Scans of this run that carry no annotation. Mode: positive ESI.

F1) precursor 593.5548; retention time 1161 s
**ABUNDANT (>50%)** 310.3094
**LESS ABUNDANT (10-50%)** 309.3250 / 311.3163 / 327.3360
**LOW ABUNDANCE (<10%)** 308.2915

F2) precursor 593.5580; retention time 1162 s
**ABUNDANT (>50%)** 310.3113
**LESS ABUNDANT (10-50%)** 309.3289 / 311.3096 / 327.3374
**LOW ABUNDANCE (<10%)** 295.1548 / 328.3378 / 338.3451

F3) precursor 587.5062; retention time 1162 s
**ABUNDANT (>50%)** 558.0136
**LESS ABUNDANT (10-50%)** 123.1231 / 137.0553 / 140.0879 / 158.0643 / 161.1327 / 210.9824 / 219.0235 / 235.1584 / 245.2354 / 249.1380 / 293.1516 / 321.1374 / 353.1917 / 398.9864 / 430.2860 / 584.3061 / 585.5305

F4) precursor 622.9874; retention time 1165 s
**ABUNDANT (>50%)** 540.0054
**LESS ABUNDANT (10-50%)** 351.9600 / 393.9708 / 413.9745 / 415.9699 / 455.9865 / 475.9931 / 477.9893 / 541.0073 / 558.0161
**LOW ABUNDANCE (<10%)** 125.9926 / 287.9483 / 289.9448 / 331.9524 / 371.9713 / 457.9828 / 478.9839 / 559.0217

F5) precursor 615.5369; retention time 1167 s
**ABUNDANT (>50%)** 97.0706 / 119.0867 / 176.0687 / 195.0930 / 256.8182 / 270.1397 / 293.1689 / 299.1602 / 312.1115 / 356.0670 / 360.0423 / 362.0802 / 413.2905 / 453.0711 / 558.3790 / 558.4838 / 613.3641 / 613.4873

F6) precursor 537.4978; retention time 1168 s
**ABUNDANT (>50%)** 282.2794
**LESS ABUNDANT (10-50%)** 281.2893 / 283.0283 / 283.2850 / 285.0214 / 299.3126
**LOW ABUNDANCE (<10%)** 140.1017 / 159.0544 / 163.0739 / 177.1301 / 223.0968 / 299.0620 / 323.0622 / 359.0328 / 365.1975 / 461.2728 / 477.1965 / 535.3185

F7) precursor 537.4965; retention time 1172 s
**ABUNDANT (>50%)** 282.2776
**LESS ABUNDANT (10-50%)** 281.2955 / 283.2819
**LOW ABUNDANCE (<10%)** 123.1136 / 149.0596 / 197.0839 / 223.0925 / 254.2512 / 271.2747 / 283.0203 / 284.2967 / 291.1537 / 291.2262 / 299.3088 / 300.3080 / 310.3170 / 423.2264 / 461.2719

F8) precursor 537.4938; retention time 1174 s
**ABUNDANT (>50%)** 282.2793
**LESS ABUNDANT (10-50%)** 281.2939 / 283.0364 / 283.2808 / 299.3010
**LOW ABUNDANCE (<10%)** 97.1025 / 141.0889 / 167.0549 / 217.0836 / 237.1020 / 252.1329 / 255.2494 / 285.0240 / 285.2887 / 299.0539 / 310.3193 / 335.2088 / 425.1934

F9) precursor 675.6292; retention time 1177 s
**ABUNDANT (>50%)** 338.3412
**LESS ABUNDANT (10-50%)** 121.1012 / 303.3061 / 321.3134 / 339.3424
**LOW ABUNDANCE (<10%)** 95.0858 / 109.0995 / 128.1083 / 149.1315 / 153.1261 / 163.1480 / 191.1749 / 223.2028 / 226.2205 / 268.2614 / 279.2660 / 304.3056 / 322.3154

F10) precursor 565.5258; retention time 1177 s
**ABUNDANT (>50%)** 282.2773 / 310.3118
**LESS ABUNDANT (10-50%)** 229.0456 / 281.2960 / 283.2820 / 311.3097 / 327.3388
**LOW ABUNDANCE (<10%)** 139.1098 / 187.1048 / 249.1487 / 251.1233 / 299.3028 / 308.3008 / 309.3236 / 328.3347 / 359.1624 / 360.3141 / 563.4215

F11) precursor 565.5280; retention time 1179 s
**ABUNDANT (>50%)** 282.2773 / 310.3102
**LESS ABUNDANT (10-50%)** 229.0474 / 281.2956 / 283.2802 / 299.3061 / 309.3291 / 311.3126 / 327.3311
**LOW ABUNDANCE (<10%)** 135.1111 / 161.0194 / 174.0914 / 282.3334 / 323.3186 / 360.3232 / 502.2464 / 563.3649 / 563.4257

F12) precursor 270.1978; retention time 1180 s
**ABUNDANT (>50%)** 225.1587
**LESS ABUNDANT (10-50%)** 126.0920 / 140.1068 / 167.1176 / 168.1030 / 207.1483
**LOW ABUNDANCE (<10%)** 98.0536 / 111.0415 / 166.1601 / 167.0713 / 169.1010 / 179.1115 / 196.1331 / 208.1509 / 222.1348 / 224.1234 / 226.1572 / 238.1087

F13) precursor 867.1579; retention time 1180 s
**ABUNDANT (>50%)** 554.0076
**LESS ABUNDANT (10-50%)** 103.0766 / 555.0180
**LOW ABUNDANCE (<10%)** 135.0315 / 140.0701 / 181.0879 / 191.1262 / 280.1378 / 293.1992 / 424.2268 / 453.1982 / 463.1118 / 548.3311 / 642.0540 / 643.0581 / 686.1029 / 687.0639 / 850.1929

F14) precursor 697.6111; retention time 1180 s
**ABUNDANT (>50%)** 360.3215
**LESS ABUNDANT (10-50%)** 361.3210
**LOW ABUNDANCE (<10%)** 180.0719 / 246.9679 / 279.1855 / 310.3128 / 338.3309 / 361.1307 / 361.2796 / 367.1346 / 384.2139 / 427.1885 / 605.3631 / 654.3183 / 695.1731

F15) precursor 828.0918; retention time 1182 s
**ABUNDANT (>50%)** 123.0914 / 141.0325 / 149.1358 / 185.0589 / 185.0725 / 196.1068 / 202.0801 / 209.0810 / 215.0840 / 235.1315 / 273.0925 / 273.1287 / 291.2384 / 335.1887 / 409.0595 / 554.0095 / 556.0093 / 770.3173

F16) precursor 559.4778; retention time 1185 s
**ABUNDANT (>50%)** 123.1123 / 136.0553 / 172.0370 / 201.0977 / 203.0316 / 207.0312 / 231.0412 / 231.1422 / 318.9897 / 335.1798 / 337.1587 / 353.1982 / 355.0366 / 471.3715 / 473.2708 / 495.1282 / 513.4351 / 557.4764

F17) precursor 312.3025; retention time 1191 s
**ABUNDANT (>50%)** 97.1080 / 111.0809 / 125.0669 / 165.1252 / 198.0023 / 237.1062 / 241.1338 / 253.1093
**LESS ABUNDANT (10-50%)** 123.1215 / 139.0857 / 186.1233 / 187.0724 / 221.1786 / 268.0957 / 268.3031 / 279.2329 / 296.2540 / 310.1272

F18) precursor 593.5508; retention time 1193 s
**ABUNDANT (>50%)** 310.3101
**LESS ABUNDANT (10-50%)** 309.3255 / 311.3125 / 327.3372
**LOW ABUNDANCE (<10%)** 328.3414 / 338.3427 / 517.2867

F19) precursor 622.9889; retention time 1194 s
**ABUNDANT (>50%)** 540.0087
**LESS ABUNDANT (10-50%)** 331.9534 / 393.9752 / 413.9758 / 415.9746 / 455.9892 / 475.9960 / 477.9895 / 541.0120 / 558.0179
**LOW ABUNDANCE (<10%)** 204.9712 / 269.9347 / 289.9423 / 333.9456 / 353.9523 / 391.9788 / 414.9732 / 478.9880

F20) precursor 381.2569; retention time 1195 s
**ABUNDANT (>50%)** 291.1678 / 336.2292
**LESS ABUNDANT (10-50%)** 112.0741 / 123.0419 / 123.0792 / 126.0924 / 151.1509 / 180.1019 / 206.1186 / 225.1685 / 234.1103 / 236.1276 / 263.1351 / 279.1674 / 280.1762 / 292.1690 / 337.2324
**LOW ABUNDANCE (<10%)** 219.0635

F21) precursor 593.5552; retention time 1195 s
**ABUNDANT (>50%)** 310.3096
**LESS ABUNDANT (10-50%)** 309.3273 / 311.3137 / 327.3362
**LOW ABUNDANCE (<10%)** 140.0701

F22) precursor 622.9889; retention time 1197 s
**ABUNDANT (>50%)** 540.0081
**LESS ABUNDANT (10-50%)** 331.9587 / 351.9574 / 353.9571 / 393.9683 / 413.9785 / 455.9915 / 475.9924 / 477.9911 / 541.0152 / 558.0145
**LOW ABUNDANCE (<10%)** 247.9389 / 269.9328 / 289.9491 / 309.9513 / 373.9614 / 415.9737 / 559.0255

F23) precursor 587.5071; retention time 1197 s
**ABUNDANT (>50%)** 149.1285 / 150.0471 / 151.1425 / 193.0865 / 210.0834 / 221.1242 / 232.1299 / 251.1362 / 252.1596 / 285.1399 / 331.1254 / 333.2860 / 337.1048 / 391.2061 / 452.2857 / 459.2244 / 584.6047 / 585.5311

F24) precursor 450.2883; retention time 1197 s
**ABUNDANT (>50%)** 200.1977 / 360.3250
**LESS ABUNDANT (10-50%)** 114.0934 / 121.0673 / 169.0485 / 205.0112 / 215.0236 / 335.1750 / 337.2444 / 340.1203 / 388.1747 / 391.1821 / 391.3091 / 392.0490 / 402.2932 / 431.3169 / 432.2675 / 448.3790

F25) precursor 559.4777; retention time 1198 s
**ABUNDANT (>50%)** 137.0694 / 138.0611 / 143.9795 / 187.0735 / 198.0740 / 203.1701 / 218.1147 / 253.0344 / 279.1636 / 284.0250 / 299.0859 / 329.2090 / 335.3633 / 371.1458 / 397.1427 / 413.3810 / 435.2555 / 443.2560

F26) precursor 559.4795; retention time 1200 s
**ABUNDANT (>50%)** 218.9198 / 225.0368 / 251.0285 / 287.0072 / 295.1463 / 300.0674 / 357.0665
**LESS ABUNDANT (10-50%)** 117.0695 / 136.9595 / 271.0631 / 283.0459 / 285.0067 / 299.0686 / 358.0686 / 501.3169 / 517.3073 / 523.3792 / 557.4788

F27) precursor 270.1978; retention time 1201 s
**ABUNDANT (>50%)** 168.1007 / 225.1596
**LESS ABUNDANT (10-50%)** 98.0621 / 140.1075 / 167.1189 / 207.1503 / 226.1447
**LOW ABUNDANCE (<10%)** 122.0937 / 124.0772 / 126.0927 / 138.0879 / 141.1100 / 169.0826 / 179.1168 / 199.1007 / 208.1484 / 229.1351 / 230.1370

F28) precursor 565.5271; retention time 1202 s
**ABUNDANT (>50%)** 282.2789 / 310.3116
**LESS ABUNDANT (10-50%)** 281.2882 / 283.2809 / 299.3063 / 309.3183 / 311.3096 / 327.3396
**LOW ABUNDANCE (<10%)** 237.1052 / 300.3075 / 328.3425 / 335.0330 / 361.1624 / 391.2228 / 407.2432 / 451.2676 / 562.3975 / 563.4008

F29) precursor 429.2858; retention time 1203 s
**ABUNDANT (>50%)** 209.0791 / 298.1647 / 382.2314 / 427.2956
**LESS ABUNDANT (10-50%)** 107.0946 / 113.1145 / 123.0395 / 158.9654 / 163.0395 / 163.0730 / 168.1129 / 169.1065 / 173.0052 / 175.0314 / 292.2000 / 355.2590 / 383.2298 / 384.2357

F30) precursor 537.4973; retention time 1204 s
**ABUNDANT (>50%)** 282.2792
**LESS ABUNDANT (10-50%)** 283.2816 / 299.3021
**LOW ABUNDANCE (<10%)** 147.0107 / 158.9601 / 173.0857 / 206.8902 / 235.1335 / 237.1054 / 237.1302 / 251.0357 / 281.2972 / 284.2839 / 285.0257 / 299.0660 / 343.2161 / 349.1937 / 417.1574

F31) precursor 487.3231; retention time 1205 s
**ABUNDANT (>50%)** 103.0057 / 153.9672 / 158.9627 / 161.0184 / 179.1801 / 209.0715 / 216.9288 / 226.9429 / 251.0265 / 263.1284 / 394.0728 / 402.3134 / 450.3524 / 471.2244 / 479.8593
**LESS ABUNDANT (10-50%)** 200.9628 / 444.3517 / 485.1195

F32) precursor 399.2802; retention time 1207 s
**ABUNDANT (>50%)** 111.0803 / 130.0601 / 150.1277 / 156.1030 / 256.8542 / 291.1650 / 337.2300 / 397.2205
**LESS ABUNDANT (10-50%)** 121.0290 / 151.1441 / 203.0634 / 205.0429 / 230.1357 / 283.0143 / 296.1915 / 310.1142 / 343.2286 / 396.9658

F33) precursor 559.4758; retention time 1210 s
**ABUNDANT (>50%)** 158.9594 / 216.9234 / 226.9507
**LESS ABUNDANT (10-50%)** 125.0976 / 181.0859 / 189.0489 / 193.0861 / 217.0806 / 218.9190 / 251.0897 / 356.0619 / 356.2305 / 368.1751 / 375.2378 / 507.8364 / 557.4973
**LOW ABUNDANCE (<10%)** 171.9983 / 353.0333

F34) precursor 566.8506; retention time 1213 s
**ABUNDANT (>50%)** 158.9632 / 226.9498 / 282.2785
**LESS ABUNDANT (10-50%)** 299.3070 / 310.3089 / 311.3115
**LOW ABUNDANCE (<10%)** 128.9560 / 175.0354 / 265.0745 / 281.2932 / 283.2806 / 309.3164 / 327.3316 / 429.2925 / 443.2172

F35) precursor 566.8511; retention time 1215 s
**ABUNDANT (>50%)** 226.9513
**LESS ABUNDANT (10-50%)** 158.9637 / 282.2781 / 283.2823 / 310.3088 / 311.3143
**LOW ABUNDANCE (<10%)** 227.9518 / 281.2980 / 299.3036 / 309.3304 / 327.3393 / 362.9287

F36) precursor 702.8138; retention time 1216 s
**ABUNDANT (>50%)** 226.9508
**LESS ABUNDANT (10-50%)** 158.9634 / 362.9238
**LOW ABUNDANCE (<10%)** 227.9538 / 430.9156

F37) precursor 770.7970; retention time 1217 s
**ABUNDANT (>50%)** 226.9506
**LESS ABUNDANT (10-50%)** 158.9641 / 362.9268 / 430.9112
**LOW ABUNDANCE (<10%)** 216.9190 / 227.9543 / 294.9353

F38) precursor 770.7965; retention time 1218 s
**ABUNDANT (>50%)** 226.9504
**LESS ABUNDANT (10-50%)** 158.9616 / 362.9249 / 430.9122
**LOW ABUNDANCE (<10%)** 216.9225 / 294.9400 / 498.9011

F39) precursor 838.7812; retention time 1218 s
**ABUNDANT (>50%)** 226.9512 / 362.9259
**LESS ABUNDANT (10-50%)** 158.9631 / 294.9377 / 430.9130 / 498.9056
**LOW ABUNDANCE (<10%)** 158.9418 / 216.9255 / 227.9519 / 273.0110 / 363.9210 / 377.2461 / 431.9142 / 566.8873 / 634.8785

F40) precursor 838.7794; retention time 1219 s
**ABUNDANT (>50%)** 226.9516
**LESS ABUNDANT (10-50%)** 158.9631 / 362.9257 / 430.9122
**LOW ABUNDANCE (<10%)** 174.9352 / 216.9195 / 227.9539 / 294.9384 / 352.8963 / 498.9038 / 566.8845

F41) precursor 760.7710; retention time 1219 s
**ABUNDANT (>50%)** 226.9499
**LESS ABUNDANT (10-50%)** 158.9648 / 216.9241 / 352.8934 / 420.8837
**LOW ABUNDANCE (<10%)** 123.0426 / 218.9180 / 242.9270 / 284.9054 / 294.9399 / 362.9207 / 421.0815 / 421.8839 / 422.8826 / 430.9160 / 498.9030 / 622.9424 / 691.5082

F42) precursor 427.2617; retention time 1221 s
**ABUNDANT (>50%)** 298.1662 / 382.2351
**LESS ABUNDANT (10-50%)** 107.0848 / 123.0435 / 167.1037 / 185.1167 / 195.1006 / 270.1712 / 299.1691 / 383.2365 / 409.2810 / 425.4525
**LOW ABUNDANCE (<10%)** 96.9176 / 103.1203 / 113.1095 / 118.0717 / 158.9677 / 310.1762

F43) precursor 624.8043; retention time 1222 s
**ABUNDANT (>50%)** 622.0294
**LESS ABUNDANT (10-50%)** 226.9526 / 623.0368
**LOW ABUNDANCE (<10%)** 158.9617 / 216.9234 / 393.9684 / 455.9818 / 477.9855 / 540.0065 / 558.0198

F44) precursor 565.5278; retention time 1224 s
**ABUNDANT (>50%)** 282.2783 / 310.3113
**LESS ABUNDANT (10-50%)** 158.9615 / 226.9509 / 281.2928 / 283.2819 / 299.3023 / 309.3268 / 311.3163
**LOW ABUNDANCE (<10%)** 164.9939 / 175.0345 / 195.0568 / 216.9232 / 251.0326 / 300.3024 / 304.9892 / 327.3392 / 451.2495

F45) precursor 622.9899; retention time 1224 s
**ABUNDANT (>50%)** 540.0070
**LESS ABUNDANT (10-50%)** 123.9983 / 158.9641 / 216.9275 / 226.9512 / 251.0311 / 311.9473 / 331.9553 / 351.9611 / 393.9694 / 395.9666 / 413.9770 / 415.9789 / 455.9901 / 475.9920 / 477.9878 / 558.0168
**LOW ABUNDANCE (<10%)** 541.0107

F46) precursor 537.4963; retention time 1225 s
**ABUNDANT (>50%)** 282.2780
**LESS ABUNDANT (10-50%)** 281.2942 / 283.2813 / 299.3003
**LOW ABUNDANCE (<10%)** 181.0806 / 216.9238 / 284.2823 / 461.2893

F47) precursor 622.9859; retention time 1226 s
**ABUNDANT (>50%)** 540.0040
**LESS ABUNDANT (10-50%)** 289.9452 / 331.9573 / 351.9600 / 393.9687 / 413.9769 / 415.9739 / 455.9872 / 475.9994 / 477.9893 / 541.0023 / 558.0116
**LOW ABUNDANCE (<10%)** 226.9476 / 329.9565 / 353.9577 / 373.9534 / 457.9863 / 478.9879

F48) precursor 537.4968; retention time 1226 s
**ABUNDANT (>50%)** 282.2790
**LESS ABUNDANT (10-50%)** 281.2988 / 283.2822 / 299.3047
**LOW ABUNDANCE (<10%)** 216.9231 / 254.2469 / 255.2515 / 333.1989 / 341.2040 / 462.2863

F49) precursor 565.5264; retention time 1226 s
**ABUNDANT (>50%)** 282.2795 / 310.3078
**LESS ABUNDANT (10-50%)** 226.9499 / 281.2962 / 283.2781 / 299.3037 / 309.3243 / 311.3116 / 327.3345
**LOW ABUNDANCE (<10%)** 151.1380 / 158.9646 / 175.0327 / 234.8957 / 284.2839 / 300.2956 / 312.3079 / 328.3355 / 414.0417

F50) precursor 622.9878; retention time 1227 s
**ABUNDANT (>50%)** 540.0059
**LESS ABUNDANT (10-50%)** 393.9675 / 413.9730 / 415.9690 / 455.9851 / 475.9951 / 477.9901 / 541.0085 / 558.0157
**LOW ABUNDANCE (<10%)** 289.9433 / 290.9257 / 291.9457 / 309.9478 / 329.9555 / 331.9469 / 351.9590 / 457.9854 / 559.0157

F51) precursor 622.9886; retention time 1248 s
**ABUNDANT (>50%)** 540.0054
**LESS ABUNDANT (10-50%)** 331.9522 / 393.9706 / 413.9754 / 415.9728 / 455.9854 / 475.9942 / 477.9897 / 541.0102 / 558.0172
**LOW ABUNDANCE (<10%)** 269.9346 / 287.9485 / 289.9420 / 290.9284 / 351.9592 / 353.9549 / 457.9864 / 478.9838

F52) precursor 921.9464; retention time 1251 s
**ABUNDANT (>50%)** 162.0479 / 523.7856 / 622.0333
**LESS ABUNDANT (10-50%)** 235.1109 / 301.1358 / 342.8428 / 462.8046 / 493.5650 / 540.0246 / 569.0721 / 569.1330 / 608.8679 / 618.8440 / 624.0438 / 636.7784 / 673.2006 / 687.8794 / 862.9679

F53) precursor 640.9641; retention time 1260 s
**ABUNDANT (>50%)** 254.8859 / 390.8138 / 393.7658 / 393.9691 / 429.3804 / 444.9222 / 484.8624 / 499.0916 / 524.7526 / 530.9615 / 582.0168 / 602.0164
**LESS ABUNDANT (10-50%)** 248.9787 / 323.8833 / 377.9413 / 471.7141 / 499.8146 / 626.8120

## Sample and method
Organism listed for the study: Colostethus panamansis
MS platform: maXis
Medium: R2A broth
Extract: ethyl acetate
Setting: dorsal skin
Data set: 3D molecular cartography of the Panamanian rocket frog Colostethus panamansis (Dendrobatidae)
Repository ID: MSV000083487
